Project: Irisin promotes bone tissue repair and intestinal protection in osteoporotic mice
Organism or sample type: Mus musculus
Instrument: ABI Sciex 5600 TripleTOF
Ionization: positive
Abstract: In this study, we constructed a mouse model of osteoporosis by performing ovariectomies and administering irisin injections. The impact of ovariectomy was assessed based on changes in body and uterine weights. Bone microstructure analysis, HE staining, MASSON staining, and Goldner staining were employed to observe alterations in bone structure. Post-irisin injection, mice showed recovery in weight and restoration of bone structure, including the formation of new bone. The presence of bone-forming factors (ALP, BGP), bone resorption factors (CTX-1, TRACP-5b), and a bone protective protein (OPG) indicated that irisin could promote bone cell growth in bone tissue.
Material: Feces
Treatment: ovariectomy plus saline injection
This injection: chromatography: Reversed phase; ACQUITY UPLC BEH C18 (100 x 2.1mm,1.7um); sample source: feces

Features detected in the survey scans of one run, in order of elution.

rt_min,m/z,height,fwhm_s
0.84,241.1187,5.3e6,4
0.84,233.1136,5.0e6,4
0.84,150.0775,4.9e6,3
0.84,203.1143,4.8e6,3
0.84,102.0918,4.4e6,10
0.84,257.1136,4.3e6,3
0.84,337.1611,4.3e6,5
0.84,184.0720,4.1e6,19
0.84,290.1351,4.0e6,3
0.84,315.1554,4.0e6,3
0.84,155.0815,3.9e6,3
0.84,257.1500,3.9e6,4
0.84,170.0814,3.8e6,5
0.84,242.1140,3.2e6,4
0.84,140.0707,3.0e6,5
0.84,301.1401,3.0e6,5
0.84,170.0925,2.9e6,12
0.84,95.0609,2.8e6,4
0.84,216.0983,2.7e6,4
0.84,296.1345,2.5e6,12
0.84,310.1499,2.4e6,4
0.84,307.1505,2.3e6,6
0.84,225.1239,2.3e6,5
0.84,258.1455,2.2e6,7
0.84,298.1766,2.2e6,5
0.84,229.1299,2.2e6,5
0.84,172.0718,2.1e6,11
0.84,276.1196,2.1e6,10
0.84,301.1509,2.1e6,3
0.84,125.0712,2.0e6,8
0.84,200.0920,1.9e6,5
0.84,260.1134,1.9e6,9
0.84,126.0663,1.9e6,4
0.84,384.1506,1.7e6,19
0.84,191.1030,1.6e6,9
0.84,252.1447,1.6e6,5
0.84,326.1450,1.6e6,9
0.84,284.1610,1.6e6,7
0.84,111.0557,1.4e6,15
0.85,312.1115,1.1e7,4
0.85,84.0814,9.7e6,11
0.85,146.1542,9.4e6,3
0.85,231.0980,9.3e6,3
0.85,261.1450,8.9e6,5
0.85,232.1183,8.7e6,3
0.85,219.1344,8.3e6,7
0.85,227.1393,8.3e6,3
0.85,318.0954,8.1e6,6
0.85,264.1447,7.5e6,3
0.85,197.1288,7.5e6,3
0.85,203.1393,7.2e6,3
0.85,275.1242,7.0e6,3
0.85,227.1031,7.0e6,3
0.85,228.0982,7.0e6,3
0.85,216.1235,6.8e6,3
0.85,158.0926,6.8e6,4
0.85,294.1188,6.3e6,7
0.85,264.1083,5.6e6,3
0.85,291.1555,5.4e6,3
0.85,172.0971,5.3e6,5
0.85,226.1190,5.1e6,3
0.85,286.1401,4.9e6,3
0.85,442.1925,4.9e6,3
0.85,129.1024,4.6e6,6
0.85,330.0591,4.3e6,2
0.85,206.1027,4.3e6,12
0.85,254.1138,4.3e6,3
0.85,244.1296,4.2e6,4
0.85,202.1076,4.1e6,4
0.85,276.1083,4.0e6,8
0.85,274.0916,4.0e6,5
0.85,260.1246,4.0e6,3
0.85,302.0642,4.0e6,3
0.85,321.1660,4.0e6,3
0.85,335.1455,3.8e6,3
0.85,156.0657,3.8e6,3
0.85,178.1440,3.7e6,3
0.85,260.1610,3.7e6,3
0.85,201.0874,3.7e6,8
0.85,234.1340,3.5e6,6
0.85,305.1348,3.4e6,3
0.85,231.1343,3.4e6,3
0.85,171.1129,3.2e6,5
0.85,274.1037,3.2e6,3
0.85,304.1508,3.1e6,3
0.85,153.1023,3.0e6,3
0.85,201.1236,2.9e6,5
0.85,220.1184,2.9e6,4
0.85,349.1612,2.9e6,5
0.85,274.1401,2.9e6,4
0.85,202.1804,2.8e6,3
0.85,302.1349,2.8e6,3
0.85,302.1218,2.8e6,4
0.85,123.0919,2.6e6,4
0.85,218.1138,2.5e6,4
0.85,230.1029,2.5e6,5
0.85,211.1082,2.4e6,4
0.85,232.1295,2.4e6,7
0.85,177.0873,2.4e6,15
0.85,119.0837,2.3e6,5
